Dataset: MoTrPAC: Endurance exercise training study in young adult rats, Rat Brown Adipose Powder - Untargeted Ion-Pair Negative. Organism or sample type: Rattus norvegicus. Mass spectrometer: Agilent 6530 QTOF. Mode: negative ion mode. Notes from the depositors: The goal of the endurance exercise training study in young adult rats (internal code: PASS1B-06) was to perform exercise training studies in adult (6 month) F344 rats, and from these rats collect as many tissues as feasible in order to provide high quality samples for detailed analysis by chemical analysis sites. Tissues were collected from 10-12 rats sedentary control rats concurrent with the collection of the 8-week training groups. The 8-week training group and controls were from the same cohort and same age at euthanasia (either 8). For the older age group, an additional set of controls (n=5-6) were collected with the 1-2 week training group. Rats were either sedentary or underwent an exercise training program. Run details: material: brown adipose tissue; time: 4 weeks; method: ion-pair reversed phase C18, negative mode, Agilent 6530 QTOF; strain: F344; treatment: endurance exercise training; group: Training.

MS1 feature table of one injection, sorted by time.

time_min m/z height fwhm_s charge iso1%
7.70 132.925 9.8e3 15 - -
7.70 143.992 9.6e3 17 - -
7.70 372.171 5.2e3 15 1 20
7.70 474.970 4.9e3 33 - -
7.70 390.144 4.0e3 20 - -
7.70 378.188 3.7e3 10 - -
7.70 188.019 3.2e3 13 - -
7.70 540.970 3.1e3 12 - -
7.70 545.015 3.1e3 14 - -
7.70 465.987 2.8e3 15 - -
7.70 429.017 2.7e3 18 - -
7.70 310.203 2.3e3 25 - -
7.70 376.922 2.3e3 11 - -
7.70 103.041 2.3e3 18 - -
7.70 475.126 2.2e3 12 - -
7.70 343.032 2.2e3 15 - -
7.72 387.027 8.7e3 12 1 27
7.72 480.986 8.7e3 12 - -
7.72 498.985 7.7e3 13 - -
7.72 407.018 6.0e3 7 1 20
7.72 416.981 5.3e3 13 - -
7.72 522.966 4.4e3 12 - -
7.72 587.004 4.3e3 14 1 39
7.72 489.022 4.2e3 6 - -
7.72 454.174 4.2e3 12 - -
7.72 400.081 3.5e3 8 - -
7.72 299.160 3.4e3 12 - -
7.72 382.986 3.2e3 9 - -
7.72 507.976 2.8e3 15 - -
7.72 376.119 2.8e3 18 - -
7.72 467.023 2.7e3 9 - -
7.72 185.044 2.7e3 11 - -
7.72 564.994 2.5e3 7 - -
7.72 484.986 2.4e3 13 - -
7.72 558.956 2.3e3 12 - -
7.72 485.975 2.3e3 7 - -
7.72 425.034 2.3e3 15 - -
7.73 316.980 7.0e3 34 - -
7.73 482.995 4.9e3 6 - -
7.73 409.995 4.5e3 7 - -
7.73 223.021 4.1e3 15 - -
7.73 418.093 3.4e3 5 - -
7.73 511.228 2.9e3 5 - -
7.73 604.970 2.8e3 10 - -
7.73 539.002 2.7e3 14 - -
7.73 464.991 2.5e3 11 - -
7.73 446.965 2.4e3 11 - -
7.73 390.002 2.4e3 15 - -
7.73 319.955 2.4e3 28 - -
7.73 445.008 2.3e3 5 - -
7.75 261.030 2.6e3 21 - -
7.75 401.959 2.4e3 14 - -
7.75 662.987 2.2e3 29 - -
7.77 259.023 8.8e3 8 - -
7.77 343.999 5.9e3 6 - -
7.77 282.959 4.7e3 17 - -
7.77 215.922 3.6e3 12 - -
7.77 383.985 3.4e3 17 - -
7.77 301.981 3.2e3 56 - -
7.77 363.007 3.1e3 14 - -
7.78 285.932 3.1e3 8 - -
7.80 200.955 5.1e3 8 - -
7.80 250.994 3.5e3 7 - -
7.80 348.964 3.4e3 7 - -
7.80 181.948 3.3e3 12 - -
7.80 237.951 3.1e3 26 - -
7.80 279.916 3.1e3 10 - -
7.80 512.969 2.7e3 5 - -
7.82 253.969 8.0e3 7 - -
7.82 360.971 5.6e3 6 - -
7.82 268.916 3.4e3 7 - -
7.82 445.948 3.1e3 6 - -
7.83 168.991 9.5e3 7 - -
7.83 219.978 8.9e3 53 - -
7.83 338.989 4.3e3 7 - -
7.83 326.982 2.5e3 15 - -
7.88 515.009 7.2e3 7 1 16
7.88 429.989 6.2e3 7 - -
7.88 427.014 5.9e3 7 1 20
7.88 839.042 4.6e3 6 1 24
7.88 302.002 3.3e3 5 - -
7.88 583.059 2.9e3 7 1 29
7.88 861.025 2.8e3 5 - -
7.88 449.056 2.5e3 6 - -
7.88 685.005 2.3e3 5 - -
7.88 599.985 2.2e3 7 - -
7.88 509.017 2.2e3 7 - -
7.90 422.954 9.6e3 7 - -
7.90 405.031 9.0e3 6 1 19
7.90 971.101 8.6e3 5 1 29
7.90 421.000 8.5e3 8 1 22
7.90 492.984 6.1e3 8 1 18
7.90 993.081 5.9e3 5 1 42
7.90 423.972 5.1e3 7 - -
7.90 386.024 4.8e3 6 - -
7.90 503.000 3.7e3 7 - -
7.90 1015.063 3.4e3 5 1 44
7.90 438.971 3.1e3 7 - -
7.90 442.987 3.0e3 7 - -
7.90 511.036 2.7e3 5 - -
7.90 280.022 2.6e3 6 - -
7.90 441.946 2.4e3 6 - -
7.90 505.977 2.3e3 8 - -
7.90 524.981 2.2e3 6 - -
7.92 754.025 5.0e3 6 1 41
7.93 486.967 4.0e3 8 - -
7.93 577.962 2.5e3 7 - -
7.93 527.963 2.3e3 8 - -
7.98 693.057 2.8e3 7 - -
7.98 781.179 2.7e3 7 - -
8.02 516.959 4.0e3 9 - -
8.03 1065.115 1.0e4 6 - -
8.03 369.022 9.7e3 8 - -
8.03 446.965 7.5e3 9 - -
8.03 445.013 7.1e3 8 - -
8.03 1102.106 6.2e3 7 - -
8.03 780.175 5.7e3 8 - -
8.03 802.046 4.0e3 8 - -
8.03 796.029 3.7e3 8 - -
8.03 686.087 3.7e3 8 1 24
8.03 517.035 3.3e3 9 - -
8.03 454.000 3.0e3 10 - -
8.03 818.008 2.6e3 7 - -
8.07 1095.136 9.8e3 7 - -
8.07 384.032 7.5e3 8 - -
8.07 817.057 6.0e3 8 1 29
8.07 811.038 4.0e3 7 - -
8.07 1117.116 3.6e3 7 - -
8.07 1087.095 3.6e3 7 1 88
8.07 832.065 2.9e3 8 - -
8.07 460.021 2.9e3 9 - -
8.07 461.977 2.9e3 10 - -
8.07 516.996 2.7e3 10 - -
8.07 833.026 2.7e3 4 - -
8.07 510.979 2.6e3 10 - -
8.08 525.990 2.4e3 10 - -
8.10 766.159 3.5e3 6 1 32
8.12 222.952 3.8e3 49 - -
8.23 161.914 6.2e3 20 - -
8.27 225.927 5.8e3 26 - -
8.27 243.899 2.6e3 23 - -
8.28 349.045 3.1e3 6 - -
8.33 134.047 3.7e3 6 - -
8.37 434.072 3.5e3 5 - -
8.38 358.198 2.8e3 12 - -
8.43 116.929 3.3e3 14 - -
8.45 335.065 9.2e3 6 1 17
8.45 420.043 2.2e3 6 - -
8.50 360.073 4.1e3 8 - -
8.50 682.128 3.2e3 5 1 43
8.50 680.112 2.9e3 5 - -
8.52 516.011 1.1e4 13 1 14
8.52 707.135 4.6e3 6 - -
8.52 737.084 3.6e3 8 1 47
8.52 879.039 3.4e3 10 - -
8.52 835.057 2.4e3 9 1 51
8.53 1055.200 9.5e3 5 1 35
8.53 794.059 8.4e3 8 1 38
8.53 368.038 7.3e3 8 - -
8.53 504.045 7.2e3 9 1 24
8.53 510.061 6.4e3 10 - -
8.53 813.075 5.5e3 9 1 32
8.53 509.994 5.2e3 11 1 21
8.53 450.041 5.2e3 9 1 20
8.53 1062.665 4.7e3 5 1 26
8.53 461.997 4.5e3 9 1 26
8.53 709.130 4.1e3 5 - -
8.53 1096.101 3.8e3 6 1 46
8.53 815.028 3.7e3 9 - -
8.53 443.986 3.6e3 7 - -
8.53 1100.118 3.4e3 7 1 60
8.53 1070.150 3.1e3 5 2 79
8.53 96.970 3.0e3 8 - -
8.53 1077.180 3.0e3 6 - -
8.53 146.082 2.7e3 6 - -
8.53 529.004 2.7e3 10 - -
8.53 211.001 2.6e3 11 - -
8.53 1059.156 2.4e3 5 2 72
8.53 1054.200 2.2e3 5 - -
8.55 587.148 1.1e4 6 1 21
8.55 513.036 6.5e3 11 1 18
8.55 793.044 6.0e3 7 - -
8.55 791.088 6.0e3 7 1 37
8.55 78.959 5.0e3 7 - -
8.55 526.027 4.3e3 9 1 21
8.55 507.020 4.2e3 10 - -
8.55 1163.103 4.0e3 9 1 57
8.55 1140.106 3.3e3 6 1 49
8.55 464.973 3.1e3 8 - -
8.55 1073.155 2.9e3 7 2 91
8.55 459.196 2.9e3 5 - -
8.55 1081.640 2.8e3 6 - -
8.55 453.016 2.8e3 10 - -
8.55 1160.141 2.8e3 7 1 51
8.55 888.633 2.5e3 5 2 93
8.55 666.108 2.5e3 6 - -
8.55 530.960 2.5e3 11 - -
8.55 132.924 2.4e3 19 - -
8.55 896.615 2.2e3 6 2 88
8.55 899.624 2.2e3 6 - -
8.57 300.106 7.4e3 7 - -
8.57 1169.123 5.3e3 9 1 40
8.57 731.077 4.2e3 8 1 27
8.57 316.075 3.3e3 6 - -
8.57 274.022 2.9e3 7 - -
8.57 1162.090 2.7e3 7 - -
8.57 325.107 2.5e3 6 - -
8.57 535.019 2.4e3 11 - -
8.58 816.045 3.5e3 9 1 39
8.58 532.044 2.6e3 10 - -
8.58 970.033 2.1e3 8 1 33
8.60 885.057 3.9e3 11 1 38
8.60 438.126 3.1e3 6 - -
8.62 130.944 5.8e3 38 - -
8.62 600.988 3.4e3 17 - -
8.62 1011.311 3.0e3 12 1 49
8.62 594.972 2.3e3 21 - -
8.63 410.046 4.7e3 4 - -
8.65 546.065 5.9e3 6 1 27
8.65 394.090 3.2e3 6 - -
8.67 326.193 2.2e3 30 - -
8.68 161.914 5.7e3 13 - -
8.70 222.952 3.0e3 26 - -
8.75 219.978 5.1e3 25 - -
8.75 141.017 4.7e3 25 - -
8.75 383.984 2.2e3 23 - -
8.76 869.213 1.1e4 6 1 37
8.78 381.009 2.9e3 25 - -
8.78 301.980 2.2e3 23 - -
8.80 225.927 5.4e3 22 - -
8.80 305.023 2.2e3 19 - -
8.91 124.984 3.6e3 29 - -
8.91 486.876 2.5e3 14 - -
8.93 280.159 3.4e3 19 - -
8.98 413.022 2.5e3 5 - -
8.98 245.034 2.5e3 13 - -
9.00 328.045 9.5e3 5 - -
9.00 143.991 4.4e3 26 - -
9.03 980.189 4.9e3 8 1 48
9.03 734.068 4.2e3 8 - -
9.03 677.090 2.6e3 8 - -
9.03 756.053 2.4e3 8 - -
9.05 958.207 1.0e4 8 1 48
9.05 667.065 4.8e3 7 1 37
9.05 940.201 2.8e3 6 1 49
9.05 844.359 2.6e3 7 - -
9.06 711.071 9.3e3 7 1 42
9.06 740.087 3.5e3 8 1 38
9.06 731.102 3.4e3 7 - -
9.08 671.077 3.2e3 8 - -
9.08 57.976 2.8e3 4 - -
9.11 661.127 5.7e3 5 - -
9.11 395.088 3.1e3 5 - -
9.11 576.105 2.4e3 3 - -
9.15 887.099 8.1e3 3 - -
9.15 350.037 5.5e3 3 - -
9.15 117.019 4.9e3 4 - -
9.16 338.066 2.2e3 7 - -
9.18 923.103 8.5e3 9 - -
9.18 1057.178 6.1e3 10 - -
9.18 54.110 2.2e3 7 - -
9.20 1045.168 9.8e3 8 1 24
9.20 1150.685 7.7e3 8 2 71
9.20 483.020 4.6e3 9 - -
9.20 77.040 4.5e3 6 - -
9.20 883.118 3.9e3 8 - -
9.20 59.562 2.6e3 6 - -
9.20 1134.136 2.6e3 9 1 34
9.20 51.542 2.5e3 7 - -
9.20 51.505 2.4e3 5 - -
9.20 68.109 2.2e3 5 - -
9.21 1124.853 1.0e4 6 1 23
9.21 939.650 8.0e3 7 1 26
9.21 1125.185 7.8e3 6 - -
9.21 1185.241 6.4e3 8 1 40
9.21 519.041 6.2e3 10 - -
9.21 1045.670 4.9e3 8 - -
9.21 940.150 4.1e3 7 - -
9.21 158.926 4.1e3 7 - -
9.21 271.985 4.0e3 7 - -
9.21 68.025 3.4e3 5 - -
9.21 988.637 3.2e3 9 1 42
9.21 1094.153 3.1e3 10 - -
9.21 117.333 2.7e3 6 - -
9.21 51.468 2.5e3 5 - -
9.21 65.178 2.3e3 6 - -
9.21 68.067 2.3e3 6 - -
9.21 178.885 2.2e3 9 - -
9.23 120.981 6.4e3 10 - -
9.23 387.972 4.1e3 8 - -
9.23 974.206 3.5e3 10 1 31
9.23 924.104 2.4e3 9 - -
9.23 341.085 2.3e3 5 - -
9.23 54.060 2.2e3 6 - -
9.25 730.077 3.6e3 10 1 24
9.25 200.947 3.0e3 9 - -
9.25 564.064 2.5e3 7 - -
9.25 694.056 2.2e3 10 - -
9.26 536.068 6.9e3 7 - -
9.26 308.005 5.3e3 10 - -
9.26 629.136 4.1e3 8 1 33
9.26 1103.160 2.2e3 9 - -
9.28 960.146 1.0e4 6 1 18
9.28 854.127 9.3e3 6 1 17
9.28 1181.671 8.1e3 5 1 34
9.28 970.637 5.9e3 5 2 60
9.28 1182.173 4.9e3 5 - -
9.28 399.046 4.9e3 6 - -
9.28 1076.653 4.7e3 4 - -
9.28 854.629 4.7e3 6 - -
9.28 1058.148 4.4e3 7 1 32
9.28 1178.661 2.4e3 6 2 82
9.28 967.628 2.2e3 10 - -
9.30 881.084 8.9e3 5 1 23
9.30 1092.119 8.2e3 6 1 35
9.30 311.977 7.5e3 6 - -
9.30 523.012 6.3e3 6 - -
9.30 670.049 5.6e3 6 - -
9.30 557.092 4.1e3 14 - -
9.30 1114.107 4.0e3 5 1 42
9.30 309.954 3.9e3 13 - -
9.30 198.918 3.9e3 5 - -
9.30 1192.663 3.5e3 4 - -
9.30 981.627 2.7e3 4 - -
9.30 459.013 2.7e3 6 - -
9.30 1193.167 2.2e3 4 - -
9.31 676.063 9.7e3 6 1 17
9.31 163.937 6.8e3 7 - -
9.31 295.006 6.0e3 6 - -
9.31 1120.118 5.1e3 5 - -
9.31 506.042 3.2e3 6 - -
9.31 404.149 2.5e3 5 - -
9.31 1142.098 2.4e3 4 - -
9.33 1035.212 9.0e3 5 - -
9.33 824.177 8.5e3 6 - -
9.33 528.023 5.0e3 5 - -
9.33 909.083 4.6e3 5 1 29
9.33 181.947 3.9e3 8 - -
9.33 698.118 3.7e3 4 - -
9.33 232.011 3.7e3 8 - -
9.33 903.065 3.6e3 5 - -
9.33 761.042 3.0e3 4 - -
9.33 1058.188 2.7e3 3 - -
9.33 322.045 2.2e3 5 - -
9.35 837.087 7.9e3 4 1 17
9.35 1026.141 6.2e3 4 1 29
9.35 1048.124 5.6e3 4 - -
9.36 987.119 9.8e3 5 1 29
9.36 1009.102 9.3e3 4 1 26
9.36 622.070 8.3e3 5 1 23
9.36 1198.155 4.0e3 4 - -
9.36 1031.083 3.4e3 5 1 37
9.36 626.051 2.8e3 6 1 23
9.36 776.083 2.6e3 6 - -
9.36 366.032 2.4e3 4 - -
9.36 689.047 2.3e3 5 - -
9.38 1050.127 9.0e3 9 1 24
9.38 820.047 5.2e3 6 1 35
9.38 217.992 3.4e3 7 - -
9.38 672.007 3.4e3 7 - -
9.38 1170.123 3.2e3 5 1 39
9.40 1131.101 1.1e4 6 1 37
9.40 289.017 9.5e3 6 - -
9.40 1028.145 6.7e3 7 1 36
9.40 1153.084 3.9e3 5 1 40
9.40 650.029 2.2e3 8 - -
9.41 817.109 4.9e3 7 1 39
9.41 706.001 2.8e3 7 - -
9.41 704.042 2.5e3 7 - -
9.41 726.029 2.4e3 6 - -
9.41 644.030 2.3e3 7 - -
9.43 691.051 6.3e3 7 1 26
9.43 1072.110 3.3e3 9 - -
9.45 861.073 9.9e3 8 1 33
9.45 707.015 5.1e3 6 1 34
9.45 710.058 2.9e3 5 1 40
9.46 798.011 4.2e3 7 1 23
9.46 946.051 2.5e3 7 1 26
9.48 346.056 5.9e3 33 - -
9.50 174.041 8.0e3 6 - -
9.50 1033.987 5.7e3 4 - -
9.50 1051.944 4.6e3 5 1 36
9.50 259.018 4.0e3 5 - -
9.50 996.014 2.3e3 3 - -
9.51 161.913 3.2e3 11 - -
9.51 955.974 2.5e3 6 - -
9.53 698.123 5.4e3 6 1 24
9.53 130.945 2.6e3 19 - -
9.53 128.018 2.2e3 7 - -
9.55 673.052 5.2e3 6 1 25
9.55 821.091 4.1e3 5 1 24
9.55 799.111 2.6e3 7 1 26
9.55 695.035 2.4e3 6 1 46
9.55 610.056 2.3e3 7 - -
9.58 141.017 2.9e3 18 - -
9.60 143.991 2.7e3 12 - -
9.60 225.927 2.4e3 16 - -
9.60 219.978 2.3e3 24 - -
9.61 404.149 6.0e3 7 1 27
9.61 217.003 4.2e3 23 - -
